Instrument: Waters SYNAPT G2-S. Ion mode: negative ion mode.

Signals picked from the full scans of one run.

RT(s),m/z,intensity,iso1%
230,363.168,5.1e2,-
230,637.181,5.0e2,-
230,537.070,3.7e2,-
230,361.187,2.9e2,-
231,123.045,1.8e3,-
231,359.170,7.3e2,-
231,346.133,3.2e2,-
233,245.139,3.4e3,-
233,387.202,3.2e3,-
233,186.113,3.0e3,-
233,433.114,2.6e3,-
233,447.129,7.3e2,-
233,381.178,7.0e2,-
233,323.160,3.6e2,-
233,397.151,2.5e2,-
233,382.171,2.3e2,-
234,193.035,2.9e3,-
234,401.181,2.8e3,26
234,287.150,1.6e3,-
234,569.334,1.3e3,-
234,218.048,8.9e2,-
234,268.119,6.7e2,-
234,324.143,4.3e2,-
234,375.108,4.0e2,-
234,273.133,3.1e2,-
234,252.087,2.9e2,-
234,352.047,2.4e2,-
234,571.073,2.2e2,-
235,285.181,4.0e3,-
235,197.081,6.7e2,-
235,241.144,6.6e2,-
235,346.986,3.8e2,-
235,309.133,3.6e2,-
235,916.390,2.6e2,-
236,347.134,1.4e3,-
236,403.197,9.1e2,26
236,325.092,6.4e2,-
236,361.149,4.0e2,-
236,229.144,3.0e2,-
237,282.134,3.0e3,16
237,591.173,2.8e3,22
237,251.129,2.8e3,-
237,199.097,1.1e3,-
237,130.965,4.6e2,-
237,671.222,3.9e2,-
237,172.098,2.8e2,-
237,431.227,2.2e2,-
238,503.120,4.3e3,31
238,347.171,1.7e3,-
238,418.208,1.7e3,-
238,457.114,1.2e3,-
238,411.079,1.1e3,-
238,349.187,9.8e2,-
238,547.146,8.5e2,-
238,247.155,8.3e2,-
238,315.192,5.5e2,-
238,299.020,4.0e2,-
238,314.042,4.0e2,-
238,573.087,3.4e2,-
238,203.082,3.1e2,-
238,441.176,2.7e2,-
238,284.152,2.7e2,-
238,233.118,2.7e2,-
238,238.108,2.7e2,-
239,329.067,1.1e3,-
239,446.203,6.5e2,-
239,527.081,6.4e2,-
239,269.138,5.3e2,-
239,431.098,3.9e2,-
239,789.224,3.5e2,-
239,272.151,3.5e2,-
239,173.082,3.1e2,-
239,231.123,2.4e2,-
239,207.101,2.4e2,-
240,256.155,3.6e3,-
240,348.148,1.6e3,27
240,593.188,1.1e3,31
240,316.122,7.1e2,-
240,215.128,5.8e2,-
240,285.171,5.0e2,-
240,286.167,4.1e2,-
240,343.140,3.1e2,-
241,167.071,4.0e3,-
241,380.175,2.9e3,-
241,475.088,2.4e3,25
241,677.374,2.1e3,71
241,276.087,2.0e3,18
241,361.186,1.2e3,-
241,240.124,7.9e2,-
241,475.162,4.6e2,-
241,299.149,3.9e2,-
241,277.067,3.8e2,-
241,162.023,3.4e2,-
241,299.057,2.8e2,-
241,527.033,2.3e2,-
242,373.150,2.5e3,-
242,225.053,1.8e3,-
242,413.149,1.4e3,-
242,419.166,1.3e3,-
242,271.050,1.2e3,-
242,435.133,1.2e3,-
242,577.157,9.9e2,-
242,287.186,9.1e2,-
242,123.081,9.1e2,-
242,285.040,7.5e2,-
242,255.160,6.5e2,-
242,483.056,6.0e2,-
242,395.134,5.6e2,-
242,294.138,5.5e2,-
242,306.138,4.6e2,-
242,449.202,4.5e2,-
242,289.165,3.8e2,-
242,428.116,3.6e2,-
244,169.086,2.9e3,-
244,218.085,1.5e3,-
244,461.109,1.1e3,31
244,143.107,9.0e2,-
244,319.140,8.5e2,-
244,427.197,7.9e2,-
244,410.128,7.2e2,-
244,213.113,4.2e2,-
244,421.157,3.7e2,-
244,241.109,3.7e2,-
244,126.092,3.0e2,-
244,317.198,3.0e2,-
244,536.184,3.0e2,-
244,165.091,2.5e2,-
244,135.045,2.4e2,-
245,185.118,3.4e3,13
245,242.139,3.2e3,-
245,321.155,2.3e3,-
245,123.117,1.0e3,-
245,551.271,7.6e2,-
245,259.155,5.4e2,-
245,471.187,4.0e2,-
245,391.151,3.8e2,-
245,363.107,3.5e2,-
245,283.154,3.2e2,-
246,507.148,1.5e3,-
246,347.135,1.3e3,-
246,425.181,9.5e2,-
246,417.213,9.1e2,-
246,271.116,7.2e2,-
246,415.197,6.8e2,-
246,280.120,5.2e2,-
246,267.029,4.2e2,-
246,333.155,3.3e2,-
246,415.158,2.8e2,-
246,527.037,2.8e2,-
247,311.114,2.1e3,-
247,399.166,7.5e2,24
247,429.213,7.1e2,-
247,411.079,5.5e2,-
247,565.121,3.7e2,-
247,478.109,2.6e2,-
247,162.024,2.5e2,-
247,445.209,2.5e2,-
248,184.097,2.6e3,-
248,418.208,1.9e3,-
248,383.170,1.2e3,-
248,186.113,9.6e2,-
248,193.035,8.5e2,-
248,228.124,8.2e2,-
248,346.986,8.1e2,-
248,547.016,3.9e2,-
249,196.098,1.3e3,-
249,375.165,9.4e2,-
249,491.082,5.0e2,-
249,169.123,3.0e2,-
249,285.134,2.8e2,-
249,411.167,2.7e2,-
249,239.034,2.7e2,-
249,179.055,2.7e2,-
249,281.138,2.5e2,-
250,266.103,2.3e3,15
250,404.210,1.6e3,-
250,305.124,1.5e3,-
250,433.242,7.1e2,-
250,297.097,6.9e2,-
250,307.131,6.7e2,-
250,270.135,4.8e2,-
250,193.050,4.2e2,-
250,517.136,2.7e2,-
250,403.189,2.4e2,-
251,263.128,3.6e3,20
251,405.214,1.6e3,-
251,199.098,1.1e3,-
251,139.076,1.1e3,-
251,519.151,9.8e2,-
251,201.129,6.1e2,-
251,299.056,5.9e2,-
251,138.068,4.2e2,-
251,449.107,2.7e2,-
251,347.990,2.6e2,-
252,489.141,3.9e3,20
252,273.007,1.4e3,-
252,129.091,9.2e2,-
252,351.004,8.4e2,-
252,201.113,7.4e2,-
252,282.096,6.9e2,-
252,477.104,6.0e2,-
252,298.061,5.0e2,-
252,325.093,4.5e2,-
252,289.129,3.9e2,-
252,365.161,3.0e2,-
252,349.167,2.4e2,-
253,173.082,3.0e3,-
253,251.129,1.1e3,-
253,297.170,4.5e2,-
253,236.090,3.9e2,-
253,100.003,3.7e2,-
253,622.285,3.5e2,-
253,155.071,2.8e2,-
253,206.028,2.4e2,-
255,269.067,1.5e3,-
255,243.123,1.5e3,-
255,371.171,1.4e3,-
255,411.127,7.3e2,-
255,429.176,5.8e2,-
255,921.934,5.6e2,-
255,342.183,5.0e2,-
255,349.187,4.1e2,-
255,351.016,4.1e2,-
255,421.163,3.3e2,-
255,449.203,3.2e2,-
256,194.082,4.1e3,-
256,535.241,1.8e3,-
256,278.103,1.1e3,-
256,268.038,1.0e3,-
256,262.070,9.2e2,-
256,473.108,7.8e2,-
256,887.416,6.9e2,-
256,399.130,5.7e2,-
256,337.033,5.5e2,-
256,377.186,3.1e2,-
256,515.087,2.9e2,-
256,381.157,2.8e2,-
256,346.132,2.7e2,-
256,517.098,2.7e2,-
257,311.056,2.4e3,-
257,184.098,1.8e3,-
257,886.417,1.2e3,97
257,268.155,1.2e3,-
257,359.171,1.2e3,-
257,403.197,8.8e2,-
257,347.171,7.5e2,-
257,172.076,4.7e2,-
257,295.155,4.3e2,-
257,252.087,3.9e2,-
257,315.183,3.6e2,-
257,351.012,3.2e2,-
257,547.021,3.2e2,-
257,626.220,3.0e2,-
257,301.167,3.0e2,-
257,241.051,2.5e2,-
258,361.150,3.3e3,-
258,903.295,2.6e3,52
258,171.103,2.2e3,-
258,515.145,6.6e2,-
258,604.244,6.3e2,-
258,626.229,6.0e2,-
258,592.275,3.9e2,-
258,240.123,2.6e2,-
259,453.174,4.2e3,25
259,254.140,3.9e3,16
259,215.128,9.2e2,-
259,153.091,7.1e2,-
259,252.033,6.4e2,-
259,469.145,5.3e2,-
259,259.109,5.2e2,-
259,433.207,5.0e2,-
259,676.243,3.7e2,-
259,309.134,3.4e2,-
259,322.128,3.2e2,-
259,299.151,2.8e2,-
259,654.256,2.3e2,-
260,137.024,2.7e3,7
260,345.156,1.3e3,-
260,219.064,7.7e2,-
260,270.065,4.4e2,-
260,443.191,3.9e2,-
260,227.128,3.7e2,-
260,271.062,3.1e2,-
260,427.161,3.1e2,-
261,277.129,2.1e3,-
261,243.080,1.8e3,-
261,193.035,8.0e2,-
261,209.092,5.0e2,-
261,379.012,4.8e2,-
261,291.090,4.5e2,-
261,441.177,4.1e2,-
261,169.086,3.9e2,-
261,183.104,2.9e2,-
261,333.193,2.6e2,-
262,385.151,1.4e3,-
262,292.117,1.3e3,-
262,199.097,1.2e3,-
262,347.134,9.0e2,-
262,201.113,7.7e2,-
262,413.106,6.8e2,-
262,405.177,6.3e2,-
262,221.080,5.9e2,-
262,526.040,5.6e2,-
262,157.123,5.1e2,-
262,242.996,3.6e2,-
262,461.071,3.2e2,-
262,172.077,3.0e2,-
262,236.081,2.9e2,-
262,393.160,2.4e2,-
262,431.226,2.4e2,-
263,321.155,3.3e3,-
263,485.167,2.1e3,22
263,284.151,2.0e3,-
263,155.107,1.3e3,-
263,245.139,1.0e3,-
263,231.160,1.0e3,-
263,186.113,6.5e2,-
263,489.068,5.8e2,-
263,223.060,5.1e2,-
263,426.122,4.9e2,-
263,277.166,4.8e2,-
263,259.028,3.7e2,-
263,236.084,3.7e2,-
263,527.039,3.4e2,-
263,444.148,3.1e2,-
263,163.039,2.4e2,-
263,283.048,2.3e2,-
264,271.156,1.1e3,-
264,327.108,5.8e2,-
264,223.098,4.2e2,-
266,435.223,3.1e3,24
266,373.186,1.3e3,25
266,529.135,8.4e2,-
266,459.094,7.1e2,34
266,409.208,6.3e2,-
266,265.144,6.3e2,-
266,522.206,5.3e2,-
266,306.136,5.1e2,-
266,173.118,5.0e2,-
266,395.173,4.4e2,-
266,381.158,3.2e2,-
266,401.146,3.1e2,-
266,323.060,2.7e2,-
266,232.979,2.3e2,-
267,254.103,1.7e3,-
267,656.297,1.2e3,83
267,449.109,1.1e3,-
267,633.295,9.8e2,57
267,261.113,9.2e2,-
267,285.170,6.6e2,-
267,256.155,5.8e2,-
267,509.046,2.4e2,-
268,185.118,2.6e3,-
268,230.140,2.3e3,-
268,283.118,1.4e3,-
268,387.202,7.6e2,-
268,194.045,7.6e2,-
268,174.956,7.5e2,-
268,271.116,6.2e2,-
268,461.205,6.2e2,-
268,150.056,6.1e2,-
268,543.039,3.3e2,-
268,283.155,2.9e2,-
268,691.189,2.5e2,-
268,471.091,2.3e2,-
269,373.149,1.0e3,-
269,241.143,8.9e2,-
269,425.143,5.8e2,-
269,347.121,5.4e2,-
269,418.209,5.3e2,-
269,299.185,3.8e2,-
269,411.126,2.4e2,-
269,264.124,2.2e2,-
270,273.170,2.6e3,-
270,269.139,2.2e3,-
270,237.124,1.1e3,-
270,570.280,9.4e2,-
270,301.147,6.2e2,-
270,381.130,4.8e2,-
270,377.180,3.4e2,-
270,449.200,2.8e2,-
270,206.028,2.7e2,-
270,297.169,2.6e2,-
270,371.133,2.5e2,-
271,243.123,3.7e3,11
271,447.129,2.4e3,22
271,231.123,1.4e3,-
271,398.113,1.4e3,-
271,155.107,1.2e3,-
271,380.174,1.1e3,22
271,212.002,8.2e2,-
271,265.107,5.5e2,-
271,413.077,4.7e2,-
271,183.102,3.6e2,-
271,302.160,3.0e2,-
272,575.273,2.7e3,-
272,198.113,2.3e3,19
272,368.081,1.2e3,-
272,621.270,1.0e3,-
272,845.428,8.6e2,-
